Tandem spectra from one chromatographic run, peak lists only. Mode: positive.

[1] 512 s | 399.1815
top (over 50%): 111.044; 111.111; 161.127; 199.073; 229.163; 279.202; 283.264; 286.951; 299.167; 307.863; 338.316; 340.289; 346.219; 358.279; 362.191; 377.131; 380.066; 381.316; 381.347; 397.236; 397.284; 397.391

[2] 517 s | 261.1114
top (over 50%): 129.025; 202.083; 258.269; 259.117; 259.155; 259.214; 259.283
high (20 to 50%): 70.996; 123.937; 223.096; 259.081

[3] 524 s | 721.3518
top (over 50%): 196.023; 211.047; 217.145; 249.148; 255.080; 297.079; 314.282; 344.101; 349.183; 352.156; 378.899; 425.917; 433.257; 441.282; 455.305; 516.063; 538.442; 563.310; 586.387; 609.272; 635.308; 651.257

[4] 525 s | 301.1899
top (over 50%): 240.243; 257.247; 258.252
high (20 to 50%): 85.098; 96.087; 169.194; 179.146; 196.237; 199.166; 239.240; 240.285; 240.945; 259.260; 275.257; 276.262
mid (5 to 20%): 299.178

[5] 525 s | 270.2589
top (over 50%): 128.951; 142.124; 151.040; 173.085; 207.220; 250.195

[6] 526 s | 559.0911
top (over 50%): 301.212
mid (5 to 20%): 302.215
low (up to 5%): 128.903; 184.888; 223.069; 238.152; 274.182; 293.166; 299.099; 303.260; 305.130; 307.166; 313.172; 333.148; 357.155; 373.089; 374.097; 377.217; 385.723; 422.758; 435.148; 463.716

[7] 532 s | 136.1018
top (over 50%): 121.089
high (20 to 50%): 117.061; 119.071; 122.090; 133.145
mid (5 to 20%): 106.064; 113.034; 115.967; 120.079; 134.100

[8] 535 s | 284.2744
top (over 50%): 111.115; 122.099; 123.121; 135.115; 139.117; 151.140; 164.078; 165.163; 195.180; 207.094; 209.109; 210.189; 215.051; 219.087; 224.170; 230.877; 233.891; 237.177; 244.063; 247.238; 262.087; 265.204

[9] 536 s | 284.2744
top (over 50%): 107.085; 109.096; 111.077; 121.102; 123.112; 135.113; 137.133; 139.108; 153.130; 247.244; 248.246
high (20 to 50%): 103.093; 111.124; 112.082; 140.108; 149.131; 167.171; 171.137; 181.157; 207.174; 265.256; 266.255

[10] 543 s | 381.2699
top (over 50%): 109.100; 110.109; 149.129; 226.951; 244.040; 259.109; 310.911; 313.178; 323.171; 331.218; 351.223; 364.774; 379.241; 379.337
high (20 to 50%): 127.111; 140.067; 175.944; 239.232; 240.269; 243.948; 378.291; 379.066

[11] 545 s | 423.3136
top (over 50%): 135.002; 142.183; 151.101; 220.937; 240.164; 241.928; 275.033; 278.767; 288.923; 337.161; 341.202; 353.161; 380.698; 407.332; 420.347; 421.245
high (20 to 50%): 307.857; 356.902; 357.162; 358.162; 391.344; 405.366

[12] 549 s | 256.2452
top (over 50%): 137.095; 187.072; 212.135; 213.133; 214.185; 238.253; 239.148; 253.038; 253.976

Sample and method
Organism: Cyanobacteria
Instrument: maXis
Study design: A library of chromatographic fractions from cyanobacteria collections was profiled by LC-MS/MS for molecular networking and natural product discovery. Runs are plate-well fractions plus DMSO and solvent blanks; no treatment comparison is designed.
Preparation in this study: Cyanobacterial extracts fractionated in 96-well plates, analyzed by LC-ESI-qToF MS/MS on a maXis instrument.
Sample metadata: method: LC-ESI-qToF MS/MS, maXis
Project: Cyanobacteria
